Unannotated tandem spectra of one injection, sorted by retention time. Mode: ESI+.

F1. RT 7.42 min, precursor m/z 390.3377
91.0547 100
390.3413 58
298.2779 31
282.2806 10

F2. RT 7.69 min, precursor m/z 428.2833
330.3162 100
91.0540 21
238.2532 14
133.0222 3

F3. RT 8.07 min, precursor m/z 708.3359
121.0666 100
165.0937 60
93.0712 16
209.1209 8
125.0016 8
351.1275 8
147.0825 7
691.3195 6
439.1806 6
91.0556 6

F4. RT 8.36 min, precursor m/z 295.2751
295.2778 100
85.0764 22
57.0701 10
91.0545 9
81.0702 7

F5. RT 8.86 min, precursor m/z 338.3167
338.3167 100
253.2637 42
86.0597 16
85.0755 8

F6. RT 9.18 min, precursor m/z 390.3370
91.0540 100
390.3386 67
298.2761 21
249.0939 11
69.9784 5

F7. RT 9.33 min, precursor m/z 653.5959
305.3033 100
304.3000 59
306.3066 44
91.0538 12
212.2371 7
213.2401 5
92.0572 4
89.0593 2
214.2428 1

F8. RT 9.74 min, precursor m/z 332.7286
91.0541 100
240.2684 30
92.0574 2
241.2714 2

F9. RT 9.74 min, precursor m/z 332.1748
91.0541 100
240.2685 32

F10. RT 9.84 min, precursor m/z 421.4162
421.4173 100
376.2602 16
89.0595 13
324.2404 6
67.0543 5

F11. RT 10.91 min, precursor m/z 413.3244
413.3278 100
101.0596 12
231.0844 8
129.0551 6
111.0435 5
89.0595 5
95.0853 5
75.9268 4
123.9906 4

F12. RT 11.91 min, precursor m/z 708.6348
89.0608 100
495.2746 81
327.2072 64
133.0879 62
551.3395 47
607.4023 33
439.2117 31
663.4662 28
177.1150 14
708.6435 13

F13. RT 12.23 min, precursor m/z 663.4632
663.4630 100
495.2650 48
439.2033 24
551.3273 21
607.3900 13
383.1412 9
327.0798 2
89.0596 2
343.1307 2
603.3138 1

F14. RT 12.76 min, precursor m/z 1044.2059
149.0449 100
221.0847 74
729.9238 63
239.0953 58
817.9946 52
743.9784 45
167.0555 38
595.9384 36
535.9724 34
225.0433 31

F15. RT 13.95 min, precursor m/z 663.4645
663.4649 100
495.2657 26
439.2035 14
551.3281 12
607.3909 7
383.1413 5
327.0782 1
89.0594 1
133.0850 1

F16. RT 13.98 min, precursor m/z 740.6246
89.0609 100
133.0880 76
239.1533 24
87.0453 16
611.4840 15
221.1423 14
95.0868 14
151.1505 14
101.0611 14
351.2803 13

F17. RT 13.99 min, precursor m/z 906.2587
355.0733 100
359.0318 74
221.0863 58
299.0648 57
356.0743 57
429.0945 52
430.0949 50
149.0459 45
360.0323 41
239.0971 40

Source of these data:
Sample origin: Escherichia coli
Mass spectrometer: Orbitrap ID-X
Preparation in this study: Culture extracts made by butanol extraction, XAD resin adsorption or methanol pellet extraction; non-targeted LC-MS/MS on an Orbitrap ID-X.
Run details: method: Orbitrap ID-X LC-MS/MS; extract: butanol
Dataset: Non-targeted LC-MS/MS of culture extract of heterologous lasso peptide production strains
